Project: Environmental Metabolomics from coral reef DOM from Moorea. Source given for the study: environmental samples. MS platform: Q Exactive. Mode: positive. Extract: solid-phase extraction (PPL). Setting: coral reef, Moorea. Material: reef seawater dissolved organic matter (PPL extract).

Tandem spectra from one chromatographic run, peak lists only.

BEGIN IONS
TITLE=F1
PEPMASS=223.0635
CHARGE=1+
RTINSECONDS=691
81.070 24
120.947 20
132.835 17
140.963 19
223.065 100
END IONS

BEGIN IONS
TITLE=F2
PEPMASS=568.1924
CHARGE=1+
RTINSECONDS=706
91.057 36
114.073 2
149.045 7
163.060 1
167.056 19
181.071 5
223.064 28
225.043 20
227.023 4
237.079 79
239.095 4
266.999 2
268.979 6
281.050 11
283.030 7
285.010 36
297.083 4
299.062 100
303.020 6
311.097 2
342.999 2
344.977 10
355.070 59
359.029 12
371.102 19
373.080 7
415.037 9
429.089 2
447.347 4
503.108 3
END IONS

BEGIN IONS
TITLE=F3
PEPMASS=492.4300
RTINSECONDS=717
81.069 2
83.084 1
93.068 1
95.084 3
109.100 2
119.086 1
121.101 1
209.203 1
210.186 100
211.189 71
227.212 19
228.215 13
475.435 8
END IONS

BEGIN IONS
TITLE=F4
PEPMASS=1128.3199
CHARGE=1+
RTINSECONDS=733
79.972 2
91.057 76
114.074 5
149.045 17
167.056 56
221.084 18
225.043 51
227.023 10
238.877 3
239.095 76
242.974 3
268.976 4
281.052 11
283.031 10
285.010 32
295.105 3
299.062 100
303.018 3
341.020 3
343.000 4
344.978 13
355.070 66
359.029 63
373.080 14
408.204 3
415.036 19
418.994 6
429.089 34
429.919 3
447.345 5
553.852 3
590.130 3
598.112 3
668.517 3
772.399 3
1104.934 3
END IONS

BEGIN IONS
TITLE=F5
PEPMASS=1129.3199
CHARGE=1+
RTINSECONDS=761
91.057 92
114.073 4
149.045 22
167.056 63
168.056 4
221.085 22
222.086 7
225.043 51
226.043 13
227.023 12
239.095 89
239.118 4
240.097 23
268.980 4
281.051 12
283.031 8
285.010 43
286.010 11
295.103 8
299.061 100
300.063 33
303.020 4
341.019 4
342.997 9
344.978 15
345.976 4
355.070 61
356.071 23
359.029 65
360.028 25
415.040 7
416.037 4
418.994 9
429.087 24
430.090 13
447.346 10
END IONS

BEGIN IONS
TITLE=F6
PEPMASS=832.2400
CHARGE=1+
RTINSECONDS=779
85.034 3
91.057 68
149.045 15
167.056 43
184.064 3
221.085 11
225.043 21
239.096 66
268.979 5
281.051 11
283.031 4
285.010 40
299.062 100
303.019 5
344.977 16
355.071 92
359.030 33
373.083 10
415.035 7
418.993 12
429.088 5
789.921 3
END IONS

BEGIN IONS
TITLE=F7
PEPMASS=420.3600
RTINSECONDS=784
80.948 17
90.977 20
148.936 1
158.964 9
216.923 10
226.952 6
420.363 100
END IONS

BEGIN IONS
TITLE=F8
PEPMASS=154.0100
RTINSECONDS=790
81.014 3
84.960 100
89.002 20
89.951 9
89.962 11
90.001 36
90.020 6
90.948 6
98.007 7
99.006 20
99.987 16
101.011 33
102.011 3
102.970 25
110.017 3
111.969 3
112.018 3
112.039 3
112.967 76
112.978 16
113.017 11
113.964 22
117.960 4
117.997 13
119.957 10
120.981 12
126.055 2
130.967 8
130.977 32
130.989 21
131.975 10
137.968 7
141.959 14
142.973 3
143.997 7
148.977 7
END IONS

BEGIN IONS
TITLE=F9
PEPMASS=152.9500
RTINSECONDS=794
79.018 3
79.054 2
79.997 3
88.004 17
88.023 8
88.953 16
88.969 5
89.002 100
91.008 2
93.070 2
95.049 2
97.009 6
97.028 3
98.007 48
100.014 22
101.011 15
102.022 7
102.948 2
106.963 2
107.001 2
107.086 2
111.020 2
111.044 2
111.968 67
112.018 23
113.964 1
115.964 3
117.960 25
118.967 5
129.979 28
130.017 8
133.975 2
135.045 1
135.970 17
138.900 1
140.976 11
END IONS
